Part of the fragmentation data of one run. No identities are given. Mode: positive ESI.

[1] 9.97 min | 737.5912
737.5912:999 735.4452:11 481.3482:8 284.2678:8 283.2652:11

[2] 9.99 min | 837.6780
837.6812:999 833.7231:12 553.4025:8 312.2983:33 311.2958:36

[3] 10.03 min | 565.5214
529.4949:184 283.2585:194 282.2803:137 266.2531:145 265.2536:999 163.1486:88 143.1109:100 135.1154:151 95.0844:114 81.0703:87

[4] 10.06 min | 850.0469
850.0485:69 809.0087:200 807.9977:999 675.9868:79 655.9754:45 583.9666:42 543.9634:58 247.9304:42 245.9355:137

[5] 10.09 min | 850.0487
850.0485:200 809.0038:114 808.0009:999 684.6493:95 676.9929:75 675.9855:101 563.9671:64 543.9616:66 299.2597:72 245.9342:109

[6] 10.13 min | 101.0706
101.0708:999 83.0838:170

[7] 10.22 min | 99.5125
98.0096:175 97.0086:999 96.0116:171 89.9487:96 88.0047:123 82.9940:106 80.9992:103 77.9429:103 74.9349:110

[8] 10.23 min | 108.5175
106.0164:999 104.0344:313 98.0126:382 97.0797:480 97.0070:940 96.0110:450 94.0137:970 89.9503:304 88.0050:421 87.0049:392

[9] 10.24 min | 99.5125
97.0101:999 96.0098:217 87.0047:75 83.9952:56 78.9989:59

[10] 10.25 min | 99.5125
98.0094:103 97.0830:65 97.0099:999 96.0100:284 90.0036:45 89.0048:69 88.0052:131 87.0037:306 80.0003:60 78.9996:107

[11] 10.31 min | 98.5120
97.0094:373 96.0087:999 95.0097:159 90.9469:56 88.9534:72 87.0350:49 87.0045:301 86.0682:91 86.0077:169

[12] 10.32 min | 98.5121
97.0115:108 96.0096:999 90.9465:154 87.0035:545 86.9802:55 86.0083:221 84.9472:79 84.0196:42

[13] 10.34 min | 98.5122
96.0102:999 95.0119:44 89.9504:52 87.0046:429 86.9833:65 86.0064:265 77.9987:57

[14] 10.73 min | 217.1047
217.1038:999 203.9328:65 194.9223:95 193.9476:93 174.0289:72 156.9760:65 140.9830:95 135.9163:91 128.9560:75 92.9002:75

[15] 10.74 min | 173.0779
173.0770:999 155.9671:101 149.9396:373 148.9751:424 132.0075:79 131.9292:229 128.9831:108 122.0214:245 107.9514:94 89.9410:79

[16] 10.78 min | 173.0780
173.0767:999 170.9843:129 167.9501:96 155.9768:105 150.0162:107 149.9416:135 148.9788:465 132.0033:237 125.9617:355 84.9593:242

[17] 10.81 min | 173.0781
173.0777:999 167.9699:301 150.0144:233 149.9395:160 148.9748:705 130.9659:131 112.9541:92 106.0258:97 102.9753:121 85.9419:92

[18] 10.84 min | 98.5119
96.1220:50 96.0955:62 96.0087:999 95.8685:70 95.0117:70 90.9475:98 88.9508:78 87.9250:72 87.0032:523 77.9986:194

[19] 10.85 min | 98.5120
96.0104:954 95.0134:232 90.9468:226 88.0919:60 88.0520:105 87.0036:999 86.0056:262 78.0904:108 74.9530:156

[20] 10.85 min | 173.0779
173.0781:999 150.0143:331 149.9693:102 149.9380:152 148.9780:607 138.1004:82 131.9475:94 130.9654:203 126.9976:94 88.0158:111

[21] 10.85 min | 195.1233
172.9770:468 171.9762:315 170.9698:315 168.9315:432 135.0490:936 133.0874:324 125.9646:342 107.9328:387 89.0604:999 81.0693:342

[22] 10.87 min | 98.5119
96.0094:999 90.9477:141 87.0043:503 86.0045:52

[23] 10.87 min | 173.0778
173.0777:999 154.9684:163 150.0148:529 149.9638:326 149.9408:279 144.9813:247 132.0009:155 130.9645:219 107.9505:219 89.9413:231

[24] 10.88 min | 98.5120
97.0092:85 96.0090:999 95.0103:97 87.0041:947 86.0073:77

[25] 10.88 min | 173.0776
173.0804:999 154.9658:153 150.0162:406 149.9705:180 149.9374:128 148.9760:270 131.9485:149 131.9312:121 89.9047:114 84.9615:153

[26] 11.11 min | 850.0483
850.0389:134 810.0164:48 809.0035:187 808.0016:999 675.9771:135 246.9213:42 245.9360:149 243.9420:75 236.9573:69 228.9135:68

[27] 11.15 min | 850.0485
850.0411:109 809.0029:154 808.0043:999 675.9827:114 543.9619:70 248.9193:76 246.9222:68 245.9346:74 243.9463:79 225.9308:76

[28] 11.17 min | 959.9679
957.9767:999 794.4227:226 769.5836:143 732.5318:139 632.4549:148 570.6154:195 507.5078:182 357.9125:174 353.9241:152 321.9196:139

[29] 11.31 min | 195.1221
195.1195:383 188.9257:642 177.1126:178 177.0029:366 172.9649:98 135.0433:999 89.0592:357

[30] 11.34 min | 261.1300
261.1274:999 259.0928:90 258.1474:116 257.0639:135 254.9462:150 236.8863:184 226.8997:135 225.9101:128 190.9776:49 180.9140:86

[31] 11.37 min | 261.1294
261.1324:999 259.1134:90 253.9064:84 214.9317:95 214.1749:67 210.9366:107 152.9247:84 143.1302:132 133.9674:87 113.9610:67

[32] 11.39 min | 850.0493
850.0491:125 809.0001:199 808.0006:999 807.9270:75 675.9865:72 563.9736:54 319.9282:53 299.9323:61 256.9632:57 212.9133:61

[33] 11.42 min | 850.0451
850.0518:184 808.9976:188 807.9995:999 248.9177:95 247.9316:64 246.9208:92 245.9373:128 243.9403:86 233.9789:67 182.9680:97

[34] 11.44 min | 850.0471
850.0427:104 808.9965:159 808.0005:999 675.9815:60 563.9583:88 317.9332:60 246.9212:56 245.9324:90 243.9434:71 173.9940:60

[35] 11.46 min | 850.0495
850.0584:128 810.0176:60 808.9974:224 807.9994:999 655.9742:50 563.9612:69 543.9786:53 320.9195:61 245.9372:138 227.9257:54

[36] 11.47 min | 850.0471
850.0491:157 846.5717:75 809.0120:350 807.9987:999 675.9893:135 655.9771:141 563.9635:127 454.9304:81 246.9224:180 245.9398:167

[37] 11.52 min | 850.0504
850.0390:198 809.0099:197 808.0052:999 675.9858:135 299.9346:41 246.9180:47 245.9382:105 203.9613:45 182.9704:60

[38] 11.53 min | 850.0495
850.0549:155 809.0002:204 808.0006:999 807.9184:40 675.9846:78 655.9708:51 543.9665:40 246.9257:51 245.9380:63 182.9738:42

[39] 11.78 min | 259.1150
259.1136:999 243.1207:92 163.1494:114

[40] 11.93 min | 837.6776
837.6774:999 836.0394:21 834.7603:13 834.5713:13 833.7366:24 808.0002:27 313.3023:26 312.2969:62 311.2941:97 185.9495:14

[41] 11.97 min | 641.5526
358.2801:256 357.2779:999 263.2010:71 181.1240:65 161.1327:189 149.1265:62 147.1180:134 136.1198:64 135.1153:83 121.1019:95

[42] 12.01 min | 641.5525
359.2876:101 358.2824:201 357.2781:999 263.2017:97 247.1641:91 215.1792:91 135.1155:98 133.1011:112 121.1017:79 95.0843:100

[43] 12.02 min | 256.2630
256.2650:999 237.0090:62 215.0711:43 210.0733:58 194.1233:36 167.1420:54 154.1174:75 127.1051:62

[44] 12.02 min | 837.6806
837.6799:999 836.0253:31 835.5720:53 834.7173:11 833.7311:27 675.9622:12 314.3029:12 313.2975:17 312.2983:76 311.2945:73

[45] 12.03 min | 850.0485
850.0432:118 809.0040:173 808.0027:999 675.9780:109 655.9713:55 319.9352:54 245.9387:146

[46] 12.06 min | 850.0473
850.0496:144 809.0078:152 808.0020:999 675.9863:47 543.9602:44 245.9339:48

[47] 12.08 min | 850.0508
850.0526:95 808.9973:141 808.0005:999 675.9792:90 246.9217:82 245.9361:184

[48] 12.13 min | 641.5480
622.5122:92 359.2820:130 358.2834:343 357.2800:999 339.2643:74 263.2382:73 229.1579:117 203.1822:77 135.1174:77 81.0704:97

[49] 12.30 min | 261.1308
261.1302:999 236.8748:73 233.9183:47 229.1474:56

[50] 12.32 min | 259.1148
259.1150:999 253.9408:62 241.2671:82 207.8798:72 165.1292:103 94.0720:96 90.9735:72

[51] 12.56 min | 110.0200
105.0158:340 99.9481:56 99.0121:135 96.0101:999 87.0040:371 86.0055:62

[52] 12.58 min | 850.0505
850.0530:91 808.9949:110 808.0031:999 675.9797:63 552.0307:49 452.9400:42 339.9405:44 337.9405:44 246.9192:82 245.9368:107

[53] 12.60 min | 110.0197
108.0141:146 105.0154:536 98.0125:163 96.1351:171 96.0081:454 90.9472:210 90.9050:206 87.0034:999 86.9068:146 86.0076:352

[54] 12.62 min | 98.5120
96.0089:999 95.0119:111 94.9932:73 87.1081:47 87.0025:223

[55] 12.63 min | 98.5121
96.0092:916 90.9470:342 87.0055:999 86.0088:274

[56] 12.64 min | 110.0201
99.0145:88 96.1166:45 96.0091:999 95.0102:310 87.0043:601 86.9779:115 86.0058:286 77.9967:102

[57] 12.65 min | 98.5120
97.0093:71 96.0089:694 95.9736:73 95.0108:141 90.9452:113 87.0045:999 86.0072:59 85.8875:50

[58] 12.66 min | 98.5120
96.0083:999 95.0116:52 87.0039:581 86.0078:151

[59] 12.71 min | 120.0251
115.9608:532 106.9404:709 106.0168:773 97.0153:999 96.9935:500 87.9429:483 85.9443:725 85.0068:548 77.9342:274 76.9360:306

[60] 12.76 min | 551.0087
537.9933:386 536.9989:999 528.9922:330 527.9934:799 526.9904:279 480.9904:453 247.9319:612 133.9730:426 115.9628:686 95.0101:371

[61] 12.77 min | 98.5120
97.0092:999 96.0088:859 95.0910:125 95.0169:133 92.0790:130 88.0215:89 87.0050:757 86.0086:117 81.9986:107

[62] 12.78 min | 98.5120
97.0119:335 96.0087:999 95.9126:140 95.0102:59 90.9912:164 90.9474:140 87.0046:310 86.0044:112 84.1128:102 82.9982:112

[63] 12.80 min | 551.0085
536.9959:989 527.9946:775 497.4839:317 480.9959:482 471.9900:344 247.9328:515 133.9702:714 117.9565:313 115.9631:999 95.0091:468

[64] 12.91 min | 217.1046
217.1074:999 215.0873:60 159.0113:65 152.9602:120 152.9406:55 151.9413:305 135.9111:60 134.0142:53 129.9851:51 121.9668:81

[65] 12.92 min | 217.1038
217.1034:999 151.9470:138 149.0114:110 133.9256:130 113.9668:83 112.9088:70 110.9142:55 105.0359:138 92.8988:76

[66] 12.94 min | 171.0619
171.0648:999 167.9642:254 166.9508:178 156.0701:183 153.9568:312 153.1249:156 148.9769:558 130.9656:250 130.0871:219 118.9456:196

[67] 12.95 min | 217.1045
217.1042:999 209.0847:70 201.9371:56 169.9497:137 167.0249:67 156.0605:67 152.9520:63 151.9373:98 128.9509:56 117.9715:85

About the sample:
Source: Homo sapiens
Instrument: maXis
Extract: 90% ethanol-water
Material: feces (swab extract)
Data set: AMG Veg 500 09222016
